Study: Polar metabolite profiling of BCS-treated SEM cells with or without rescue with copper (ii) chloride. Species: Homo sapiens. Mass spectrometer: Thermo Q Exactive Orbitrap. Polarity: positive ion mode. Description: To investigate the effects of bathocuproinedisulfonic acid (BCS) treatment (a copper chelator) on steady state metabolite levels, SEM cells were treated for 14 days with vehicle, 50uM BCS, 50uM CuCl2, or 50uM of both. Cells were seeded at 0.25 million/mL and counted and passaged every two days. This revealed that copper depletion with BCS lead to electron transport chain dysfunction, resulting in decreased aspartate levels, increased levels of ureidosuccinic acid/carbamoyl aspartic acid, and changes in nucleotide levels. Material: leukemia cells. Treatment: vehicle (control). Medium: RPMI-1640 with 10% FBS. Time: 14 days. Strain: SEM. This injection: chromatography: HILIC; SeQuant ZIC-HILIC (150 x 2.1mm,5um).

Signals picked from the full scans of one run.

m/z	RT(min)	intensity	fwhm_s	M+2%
172.133	2.31	1.1e6	18	-
192.159	2.34	2.1e7	7	-
239.149	2.34	1.3e7	6	2
256.175	2.34	3.4e6	4	-
445.051	2.34	2.6e6	6	-
302.195	2.34	1.8e6	6	-
342.263	2.34	1.1e6	4	-
154.050	2.34	1.1e6	6	-
365.007	2.34	1.0e6	4	-
198.149	2.34	9.9e5	6	-
174.149	2.34	8.9e5	7	-
245.138	2.34	7.6e5	6	-
431.035	2.36	1.1e6	7	-
133.086	2.36	8.2e5	10	-
195.123	2.39	2.0e7	14	-
212.149	2.39	1.3e6	12	-
114.091	2.49	6.4e6	15	-
139.087	2.51	1.1e6	15	-
167.081	2.59	8.5e5	15	-
127.039	2.61	4.2e6	14	-
256.081	2.61	1.2e6	12	-
138.091	2.67	2.4e6	14	-
125.071	2.72	1.2e6	15	-
151.096	2.74	1.3e7	15	-
168.123	2.74	3.6e6	15	-
89.060	2.74	9.1e5	17	-
171.076	2.74	7.6e5	14	-
431.035	2.84	9.4e5	18	-
197.045	2.89	4.8e6	17	-
169.097	2.89	2.6e6	12	-
96.044	2.89	1.7e6	9	-
88.112	2.89	1.2e6	114	-
111.055	2.89	1.1e6	11	-
155.081	2.97	9.3e6	14	1
417.020	2.97	2.8e6	12	9
241.204	2.97	1.4e6	26	-
137.071	2.97	1.1e6	14	-
201.087	2.97	7.9e5	9	-
84.044	2.99	1.1e6	9	-
202.180	2.99	1.0e6	23	-
163.039	2.99	7.8e5	11	-
181.050	2.99	7.6e5	11	-
83.060	3.02	1.3e6	14	-
253.104	3.02	8.5e5	113	-
123.055	3.07	3.6e6	14	-
242.066	3.24	1.9e6	12	-
311.073	3.39	9.7e5	18	-
141.066	3.44	2.3e6	27	-
127.039	3.46	4.8e6	10	-
289.091	3.49	4.8e6	19	2
466.906	3.51	5.1e6	26	-
878.871	3.51	4.5e6	19	35
185.092	3.54	2.6e7	18	1
167.081	3.54	2.2e6	16	-
149.071	3.54	8.3e5	16	-
479.944	3.56	1.3e6	42	-
152.071	3.56	8.6e5	15	-
170.081	3.59	5.3e6	13	-
873.915	3.59	3.9e6	23	35
187.060	3.59	1.4e6	23	-
468.902	3.59	9.5e5	28	-
270.315	3.59	7.4e5	32	-
482.904	3.61	1.1e6	35	18
450.932	3.63	1.5e7	25	12
477.949	3.63	7.6e6	44	-
149.023	3.63	2.6e6	75	-
217.070	3.63	8.8e5	29	-
168.065	3.63	8.8e5	16	-
113.071	3.66	3.9e6	15	-
846.897	3.66	1.2e6	18	26
127.087	3.66	1.2e6	18	-
232.154	3.68	4.3e6	25	-
445.951	3.68	1.1e6	53	-
212.095	3.71	1.1e7	64	5
99.055	3.78	1.3e6	13	-
445.976	3.80	1.6e8	76	13
143.081	3.80	1.4e6	19	-
410.939	3.83	2.5e6	76	-
180.087	3.97	2.0e6	25	-
171.076	3.97	1.7e6	28	-
448.975	4.00	3.3e6	71	-
841.941	4.00	1.2e6	60	-
449.967	4.00	8.1e5	66	-
172.060	4.05	1.2e6	28	-
446.009	4.07	9.8e5	71	-
149.023	4.19	2.2e6	80	-
243.050	4.27	1.9e6	50	-
88.112	4.31	7.8e5	16	-
114.091	4.36	1.2e6	95	-
143.081	4.39	6.3e6	20	-
114.066	4.44	1.0e6	6	-
220.118	4.48	5.3e6	80	-
117.085	4.53	2.4e6	10	-
114.066	4.58	3.5e6	16	-
129.066	4.58	2.0e6	15	-
117.085	4.65	2.4e6	12	-
89.997	4.75	1.0e6	19	-
89.996	4.87	1.4e6	12	-
201.087	4.90	9.8e5	28	-
128.101	4.99	7.8e5	7	-
89.996	5.07	1.1e6	9	-
88.076	5.09	1.9e6	7	-
176.113	5.16	3.3e7	13	-
129.105	5.16	2.0e7	22	-
166.086	5.16	1.3e7	22	1
120.081	5.16	7.0e6	20	-
175.110	5.16	2.6e6	22	-
128.101	5.16	1.6e6	17	-
173.092	5.36	3.9e6	16	-
129.105	5.41	7.5e6	9	-
89.997	5.46	1.4e6	28	-
130.159	5.48	1.5e6	13	-
414.004	5.60	3.7e8	79	8
809.973	5.60	3.0e7	80	24
378.967	5.60	4.2e6	77	-
86.096	5.60	3.3e6	6	-
528.074	5.63	8.0e5	44	-
86.096	5.65	3.5e6	6	-
414.042	5.65	8.4e5	68	-
86.096	5.72	3.2e6	9	-
413.982	5.77	2.8e6	70	-
398.975	5.84	2.2e6	9	14
353.115	5.84	1.8e6	9	-
204.123	5.84	1.7e6	20	-
144.982	5.84	1.1e6	222	-
364.988	5.89	3.5e6	96	11
215.055	5.92	7.2e6	37	2
86.096	5.92	6.2e6	6	-
351.009	5.92	3.9e6	102	-
114.091	5.92	1.2e6	10	-
367.004	5.92	1.1e6	20	-
197.044	5.92	1.0e6	23	-
336.023	5.92	9.9e5	48	-
118.086	5.94	5.8e7	16	-
139.119	5.94	2.5e7	9	-
168.011	5.94	5.4e6	89	-
119.090	5.94	3.5e6	15	-
203.055	5.94	9.5e5	47	-
352.017	5.94	7.5e5	108	10
335.015	5.97	1.3e6	41	-
337.030	5.99	7.5e6	72	-
92.110	6.01	7.9e6	13	-
138.116	6.04	1.2e6	19	-
132.102	6.06	4.2e7	19	-
139.119	6.06	3.7e7	15	-
86.096	6.06	1.2e7	16	-
346.148	6.06	7.4e5	23	-
212.095	6.11	1.2e7	48	5
418.960	6.11	9.3e6	34	8
149.023	6.11	2.6e6	69	-
816.927	6.11	1.1e6	37	-
814.929	6.14	4.8e6	37	-
90.055	6.14	1.3e6	23	-
92.110	6.16	7.4e6	9	-
815.932	6.21	1.6e6	37	-
434.934	6.23	2.5e6	41	15
338.034	6.23	1.1e6	69	-
319.019	6.23	8.1e5	66	-
138.049	6.26	4.0e6	6	-
102.055	6.31	1.3e6	28	-
120.066	6.31	9.8e5	32	-
150.058	6.45	1.2e7	22	5
133.032	6.45	4.7e6	22	5
158.068	6.45	1.6e6	21	-
155.069	6.45	1.6e6	21	-
156.072	6.48	3.4e7	22	-
138.049	6.48	1.2e7	22	-
188.071	6.48	6.3e6	19	-
205.097	6.48	5.0e6	21	-
109.063	6.48	1.8e6	22	-
141.066	6.50	1.5e6	15	-
159.076	6.53	1.5e6	16	-
203.103	6.75	1.0e6	18	-
102.128	6.77	3.7e6	22	-
149.023	6.90	2.4e6	22	-
114.091	6.90	1.5e6	78	-
234.077	6.90	1.2e6	62	-
129.102	6.92	1.4e7	16	-
161.165	6.95	9.2e5	21	-
158.154	6.97	2.3e6	18	-
120.066	6.97	1.3e6	19	-
88.112	7.02	4.2e6	24	-
185.092	7.07	9.6e5	12	-
165.051	7.07	8.4e5	24	-
173.201	7.10	1.5e6	506	-
219.097	7.12	8.6e5	10	-
124.100	7.15	1.4e7	7	-
118.086	7.15	9.6e6	7	-
88.112	7.15	9.4e6	12	-
388.986	7.15	4.1e6	7	9
367.004	7.15	4.0e6	9	9
77.091	7.15	3.3e6	7	-
157.061	7.15	3.1e6	6	-
436.141	7.15	2.9e6	9	-
404.960	7.15	1.0e6	7	14
122.084	7.17	1.9e7	4	-
139.050	7.17	2.9e6	9	-
148.060	7.17	1.6e6	9	-
130.050	7.17	1.6e6	9	-
72.081	7.17	1.4e6	10	-
168.029	7.17	9.0e5	9	-
154.050	7.17	7.5e5	9	-
230.186	7.20	1.5e6	18	-
201.087	7.20	1.1e6	10	-
121.081	7.20	1.0e6	6	-
173.056	7.22	9.8e5	10	-
116.066	7.24	1.5e6	12	-
116.074	7.24	9.2e5	16	-
75.075	7.27	2.1e6	16	-
121.081	7.27	1.9e6	12	-
116.071	7.29	2.2e8	15	-
122.084	7.29	4.9e7	9	-
117.074	7.29	1.3e7	15	-
70.065	7.29	5.0e6	15	-
149.023	7.32	2.8e6	27	-
182.081	7.57	2.1e7	15	-
136.076	7.57	6.2e6	15	-
165.055	7.57	5.4e6	12	-
191.105	7.57	2.7e6	13	-
123.044	7.57	2.0e6	15	-
122.096	7.57	1.2e6	24	-
147.044	7.57	1.2e6	15	-
119.049	7.57	9.2e5	15	-
192.108	7.59	4.1e7	13	1
145.100	7.59	1.0e7	13	-
174.085	7.59	9.7e6	13	-
130.068	7.59	3.8e6	13	-
189.087	7.59	3.3e6	13	-
127.076	7.59	2.1e6	13	-
156.074	7.59	2.0e6	13	-
128.071	7.59	9.0e5	15	-
171.076	7.61	1.5e6	13	-
206.102	7.64	1.5e6	21	-
170.092	7.66	2.0e6	18	-
122.081	7.69	1.2e6	12	-
217.082	7.74	1.4e6	22	-
162.112	7.79	9.1e6	12	-
187.071	7.79	2.9e6	19	-
146.118	7.86	5.1e6	14	-
166.053	8.04	5.1e6	4	-
175.108	8.06	3.0e6	12	-
166.053	8.11	1.6e7	9	5
172.067	8.11	3.8e6	10	-
104.071	8.11	2.5e6	28	-
149.027	8.11	1.4e6	10	-
203.066	8.14	1.7e7	10	-
185.056	8.14	6.5e6	10	-
167.045	8.14	2.6e6	10	-
137.035	8.14	2.1e6	10	-
363.069	8.14	1.2e6	10	-
358.114	8.14	9.6e5	7	-
155.045	8.14	8.4e5	12	-
192.050	8.16	7.1e6	16	-
328.103	8.16	2.1e6	12	-
333.059	8.16	1.8e6	12	-
204.087	8.21	1.3e6	12	-
74.096	8.21	1.2e6	21	-
247.057	8.24	1.3e7	12	2
205.068	8.24	8.1e6	9	-
269.040	8.24	3.7e6	9	4
171.113	8.24	2.5e6	176	-
303.049	8.24	1.9e6	9	-
385.127	8.24	9.8e5	12	-
173.021	8.24	8.0e5	12	-
212.095	8.26	4.8e7	18	5
189.037	8.26	6.9e6	10	-
298.093	8.26	2.9e6	10	-
202.035	8.26	1.6e6	9	-
236.076	8.26	1.3e6	16	-
333.081	8.26	1.1e6	10	-
220.081	8.26	9.2e5	21	-
263.000	8.26	7.6e5	12	-
323.011	8.29	1.5e7	12	8
183.086	8.29	4.4e6	7	-
319.004	8.29	3.6e6	10	8
344.993	8.29	2.7e6	9	10
319.019	8.29	2.3e6	15	-
257.048	8.29	1.5e6	9	-
102.128	8.29	1.3e6	13	-
143.045	8.29	1.1e6	12	-
305.001	8.29	1.0e6	10	-
149.044	8.29	9.9e5	7	-
129.055	8.29	8.8e5	7	-
165.076	8.29	7.4e5	7	-
713.061	8.31	6.5e6	12	82
258.044	8.31	5.6e6	9	-
711.064	8.31	5.2e6	12	-
717.056	8.31	2.8e6	12	44
340.046	8.31	2.2e6	12	-
288.055	8.31	1.7e6	9	-
446.052	8.31	1.6e6	12	-
444.055	8.31	1.4e6	12	-
336.052	8.31	1.3e6	12	-
499.056	8.31	1.1e6	10	-
155.034	8.31	8.3e5	10	-
336.022	8.31	8.1e5	31	-
497.059	8.31	8.1e5	10	-
501.053	8.31	7.9e5	12	-
179.040	8.31	7.8e5	13	-
177.043	8.31	7.7e5	13	-
337.030	8.33	2.1e7	12	8
709.067	8.33	2.9e6	12	-
338.049	8.33	2.5e6	13	-
122.096	8.33	1.3e6	100	-
227.055	8.33	1.2e6	9	-
210.061	8.33	1.2e6	6	-
448.049	8.33	1.1e6	12	-
168.011	8.33	1.0e6	18	-
245.065	8.33	9.4e5	10	-
342.043	8.33	9.1e5	13	-
312.092	8.33	8.1e5	9	-
217.082	8.36	4.0e6	12	-
298.112	8.36	2.7e6	9	-
203.055	8.36	1.9e6	13	-
218.066	8.36	1.5e6	18	-
280.102	8.36	1.3e6	10	-
200.055	8.36	1.2e6	10	-
278.086	8.36	8.7e5	10	-
209.044	8.36	7.5e5	9	-
303.068	8.38	3.3e6	9	-
196.073	8.38	8.0e5	7	-
234.077	8.41	1.1e6	17	-
285.058	8.51	1.2e6	11	-
252.144	8.53	8.9e5	14	-
132.066	8.56	4.3e6	5	-
219.097	8.56	2.6e6	14	-
74.060	8.61	1.6e6	6	-
133.069	8.61	1.6e6	4	-
293.010	8.63	9.6e5	21	-
310.112	8.63	9.2e5	10	-
211.019	8.63	7.4e5	21	-
149.023	8.66	2.6e6	27	-
215.066	8.66	9.3e5	9	-
120.065	8.68	2.7e7	10	1
125.076	8.68	1.5e7	10	-
233.077	8.68	4.4e6	9	-
102.055	8.68	4.1e6	10	-
86.060	8.68	3.7e6	6	-
74.060	8.68	2.4e6	7	-
189.037	8.68	1.0e6	10	-
363.069	8.71	2.8e6	10	-
358.114	8.71	2.2e6	9	-
107.065	8.71	2.0e6	10	-
78.067	8.71	1.5e6	10	-
460.146	8.71	1.4e6	7	5
132.066	8.73	1.9e8	10	1
104.107	8.73	2.5e6	6	-
114.055	8.73	1.3e6	10	-
472.145	8.73	1.2e6	9	-
132.076	8.76	2.8e7	6	-
94.062	8.78	3.0e6	6	-
133.069	8.81	7.6e6	10	-
90.055	8.81	7.2e6	7	-
258.110	8.83	2.2e8	13	1
133.080	8.83	1.4e6	13	-
184.073	8.83	1.3e6	13	-
124.999	8.83	1.1e6	13	-
259.108	8.83	9.1e5	13	-
280.091	8.85	3.7e6	9	-
94.062	8.88	4.1e6	9	-
441.161	8.90	2.8e7	10	3
336.086	8.90	2.7e6	10	4
129.066	8.90	1.5e6	12	-
104.107	8.95	9.4e6	19	-
666.129	8.95	9.0e5	13	-
244.081	8.98	3.4e6	24	-
323.094	8.98	2.2e6	12	4
88.112	8.98	7.6e5	19	-
126.022	9.00	2.1e7	12	5
170.058	9.00	1.1e7	13	-
248.035	9.00	1.3e6	7	-
251.036	9.00	9.8e5	9	-
148.004	9.00	9.5e5	12	-
214.071	9.03	9.7e5	39	-
110.027	9.03	7.5e5	12	-
114.091	9.08	1.7e6	159	-
189.196	9.10	3.3e6	28	-
128.143	9.10	1.0e6	94	-
146.092	9.13	1.7e6	12	-
348.069	9.13	1.3e6	12	-
293.145	9.13	9.1e5	12	-
130.050	9.15	2.3e8	13	1
147.076	9.15	2.2e8	13	1
131.053	9.15	1.4e7	13	-
84.044	9.15	9.1e6	10	-
169.058	9.15	6.2e6	10	-
171.076	9.15	3.0e6	13	3
101.071	9.15	2.6e6	13	-
151.048	9.15	9.4e5	10	-
148.073	9.18	1.6e6	13	-
342.101	9.20	8.4e5	13	-
664.113	9.23	6.4e6	12	-
149.023	9.28	2.6e6	82	-
133.061	9.33	3.2e7	13	1
87.055	9.33	2.3e6	10	-
116.034	9.33	1.2e6	10	-
263.087	9.33	1.2e6	12	-
177.025	9.33	8.0e5	13	-
155.043	9.35	6.2e6	13	-
90.055	9.35	1.8e6	9	-
